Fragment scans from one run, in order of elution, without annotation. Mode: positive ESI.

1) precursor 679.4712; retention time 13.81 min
质荷比          相对强度
59.049       0.155
70.065       0.206
73.027       0.563
81.030       0.447
81.069       0.226
89.059       0.185
99.080       1.000
114.089      0.163
115.074      0.363
157.121      0.169
313.199      0.148
371.237      0.212
411.269      0.170
545.362      0.161

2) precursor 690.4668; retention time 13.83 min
质荷比          相对强度
175.132      0.018
206.138      0.017
645.218      0.018
657.482      0.022
679.477      0.022
686.533      0.016
687.546      0.024
687.987      0.407
688.491      0.394
690.466      1.000

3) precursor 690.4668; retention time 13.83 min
质荷比          相对强度
71.049       0.027
73.027       0.030
80.054       0.021
81.030       0.022
89.060       0.062
99.081       0.044
102.067      0.022
124.079      0.022
133.086      0.019
146.092      0.021
157.121      0.026
168.104      0.024
670.447      0.025
690.467      1.000

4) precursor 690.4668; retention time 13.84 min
质荷比          相对强度
73.027       0.230
80.055       0.093
80.948       0.076
81.030       0.138
87.042       0.067
89.059       0.081
99.080       0.150
102.066      0.186
114.091      0.065
129.986      0.056
193.108      0.052
669.443      0.097
669.934      0.058
690.465      1.000

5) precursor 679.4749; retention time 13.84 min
质荷比          相对强度
157.121      0.137
215.163      0.156
264.178      0.070
273.204      0.072
291.215      0.050
293.202      0.089
322.219      0.073
351.241      0.089
380.263      0.046
409.280      0.037
668.482      0.066
676.998      0.166
677.499      0.159
679.476      1.000

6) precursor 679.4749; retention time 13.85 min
质荷比          相对强度
59.048       0.125
73.027       0.154
81.030       0.536
87.044       0.104
89.060       0.136
99.080       0.977
102.067      0.110
107.965      0.106
115.075      0.355
117.090      0.331
124.080      0.132
157.121      1.000
371.236      0.128
487.318      0.138

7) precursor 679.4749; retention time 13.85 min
质荷比          相对强度
59.048       0.267
81.030       0.990
81.068       0.282
87.043       0.360
89.059       0.389
99.079       1.000
101.095      0.218
114.091      0.216
117.092      0.237
133.084      0.257
157.122      0.389
295.186      0.222
429.279      0.391
487.317      0.298

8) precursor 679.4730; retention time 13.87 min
质荷比          相对强度
117.091      0.049
157.121      0.208
215.163      0.152
233.173      0.041
264.179      0.057
273.204      0.062
293.704      0.045
322.221      0.092
380.262      0.049
668.482      0.048
668.992      0.069
676.997      0.143
677.496      0.197
679.475      1.000

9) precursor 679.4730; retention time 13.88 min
质荷比          相对强度
73.027       0.518
81.031       0.831
87.045       0.369
89.058       0.451
99.080       1.000
102.067      0.600
114.093      0.346
115.073      0.893
117.090      0.456
124.079      0.431
133.085      0.439
157.122      0.617
371.236      0.665
429.278      0.372

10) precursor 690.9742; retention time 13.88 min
质荷比          相对强度
177.117      0.017
206.138      0.023
235.157      0.018
533.791      0.018
687.541      0.021
687.989      0.365
688.047      0.026
688.437      0.024
688.489      0.293
688.545      0.037
688.990      0.142
689.108      0.017
689.446      0.025
690.968      1.000

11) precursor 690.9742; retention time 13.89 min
质荷比          相对强度
73.025       0.027
80.053       0.031
80.946       0.035
89.059       0.027
99.078       0.069
102.070      0.031
115.075      0.028
124.078      0.026
133.084      0.051
144.075      0.026
157.121      0.041
168.102      0.051
669.940      0.026
690.968      1.000

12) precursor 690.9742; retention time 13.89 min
质荷比          相对强度
58.040       0.099
59.048       0.090
73.027       0.339
80.052       0.124
80.946       0.108
87.043       0.126
89.059       0.231
99.079       0.196
102.067      0.106
117.090      0.131
124.082      0.097
669.437      0.219
669.948      0.166
690.969      1.000

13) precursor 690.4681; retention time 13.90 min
质荷比          相对强度
687.988      0.332
688.491      0.306
688.551      0.025
690.467      1.000

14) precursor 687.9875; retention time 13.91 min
质荷比          相对强度
175.130      0.040
265.178      0.023
291.217      0.023
493.321      0.033
494.792      0.025
510.129      0.022
549.488      0.023
588.372      0.024
680.979      0.034
685.519      0.196
685.605      0.030
686.010      0.081
686.442      0.037
687.989      1.000

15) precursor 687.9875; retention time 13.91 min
质荷比          相对强度
73.028       0.330
81.031       0.300
89.060       0.648
95.082       0.336
99.079       1.000
102.066      0.745
115.074      0.381
117.090      0.559
124.079      0.592
133.088      0.324
157.121      0.631
158.123      0.315
549.484      0.267
669.444      0.261

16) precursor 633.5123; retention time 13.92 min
质荷比          相对强度
233.173      0.139
275.843      0.130
343.866      0.125
349.184      0.144
403.429      0.161
412.270      0.127
435.751      0.134
526.140      0.139
529.335      0.137
564.822      0.130
630.435      0.457
630.937      1.000
631.440      0.266
631.485      0.944

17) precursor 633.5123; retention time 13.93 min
质荷比          相对强度
71.048       0.559
71.084       0.456
83.086       0.354
85.101       0.708
89.058       0.646
95.086       0.554
102.068      0.369
107.965      0.477
115.073      0.344
117.089      0.713
146.092      0.349
211.204      0.687
355.284      1.000
355.309      0.369

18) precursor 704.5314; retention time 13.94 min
质荷比          相对强度
175.132      0.054
233.171      0.047
320.234      0.050
405.492      0.057
415.239      0.046
476.502      0.053
542.936      0.050
563.501      1.000
564.503      0.198
677.503      0.063
679.476      0.063
701.479      0.069
702.497      0.079

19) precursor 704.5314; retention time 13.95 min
质荷比          相对强度
67.053       0.539
69.069       0.583
71.084       0.442
81.069       0.899
83.085       0.646
85.100       0.437
93.069       0.314
95.085       1.000
97.100       0.455
107.085      0.256
109.100      0.561
135.116      0.305
294.277      0.480
313.271      0.250

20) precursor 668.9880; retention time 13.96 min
质荷比          相对强度
99.078       0.217
101.097      0.099
115.076      0.114
117.090      0.174
157.121      1.000
158.125      0.169
175.131      0.205
215.162      0.652
233.173      0.203
273.203      0.301
291.215      0.137
331.245      0.154
349.257      0.117
668.986      0.462

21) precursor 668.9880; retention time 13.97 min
质荷比          相对强度
59.048       0.520
80.053       0.313
87.043       0.261
89.059       0.230
99.080       0.521
102.066      0.239
115.075      0.387
117.090      1.000
124.081      0.162
146.093      0.178
157.119      0.214
177.109      0.156
270.241      0.200
438.289      0.194

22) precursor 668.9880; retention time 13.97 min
质荷比          相对强度
59.049       0.412
73.027       1.000
80.052       0.398
87.043       0.801
89.059       0.629
97.064       0.309
99.081       0.282
102.068      0.754
107.964      0.386
115.075      0.496
117.090      0.967
124.076      0.276
133.084      0.326
146.093      0.416

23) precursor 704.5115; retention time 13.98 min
质荷比          相对强度
514.570      0.005
563.501      0.117
563.585      0.007
564.502      0.030
633.501      0.006
657.458      0.007
679.495      0.006
701.443      0.006
701.510      0.005
704.519      1.000

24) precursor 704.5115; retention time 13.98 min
质荷比          相对强度
69.068       0.151
71.085       0.171
81.069       0.188
83.085       0.165
85.100       0.130
95.085       0.383
97.101       0.156
109.100      0.177
121.100      0.145
123.116      0.140
239.236      0.161
294.277      0.208
563.500      1.000
564.505      0.369

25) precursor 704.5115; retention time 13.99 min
质荷比          相对强度
69.069       0.592
71.084       0.452
81.069       0.790
83.084       0.662
85.100       0.446
93.069       0.273
95.084       1.000
97.100       0.359
109.100      0.455
121.101      0.216
123.116      0.182
135.115      0.270
294.276      0.491
313.274      0.219

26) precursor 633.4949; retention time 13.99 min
质荷比          相对强度
244.166      0.026
287.189      0.017
374.264      0.018
397.762      0.022
399.456      0.018
514.813      0.024
531.594      0.019
630.440      0.066
630.606      0.017
630.940      0.023
631.444      0.054
631.488      0.179
631.562      0.019
633.502      1.000

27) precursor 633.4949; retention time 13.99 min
质荷比          相对强度
71.085       0.735
80.948       0.608
85.062       0.548
85.101       0.801
95.086       1.000
109.100      0.530
117.089      0.832
123.116      0.807
146.090      0.964
211.204      0.506
355.277      0.952
383.315      0.825
523.460      0.506
633.498      0.886

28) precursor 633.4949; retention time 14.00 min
质荷比          相对强度
58.041       0.603
59.047       0.699
69.069       0.390
71.048       0.418
71.084       1.000
73.027       0.835
80.057       0.438
87.043       0.479
89.059       0.651
95.084       0.959
96.088       0.356
102.069      0.425
122.111      0.349
124.079      0.548

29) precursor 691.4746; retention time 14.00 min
质荷比          相对强度
101.095      0.029
172.085      0.028
206.137      0.036
225.082      0.027
235.160      0.049
497.518      0.032
541.540      0.027
629.899      0.026
687.990      0.603
688.489      0.568
688.993      0.343
689.500      0.102
689.558      0.035
691.468      1.000

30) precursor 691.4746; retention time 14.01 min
质荷比          相对强度
70.064       0.050
73.027       0.049
80.054       0.047
81.029       0.049
89.060       0.078
99.080       0.094
102.066      0.079
117.091      0.057
124.081      0.059
157.120      0.056
190.119      0.077
669.439      0.062
669.944      0.069
691.471      1.000

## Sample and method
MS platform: impact
Run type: blank
Method: RP UPLC C18, Bruker impact II qTOF
Data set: qTOF data for P. camemberti grown with E. coli or P. psychrophila
Tags: cheese, fungi
MassIVE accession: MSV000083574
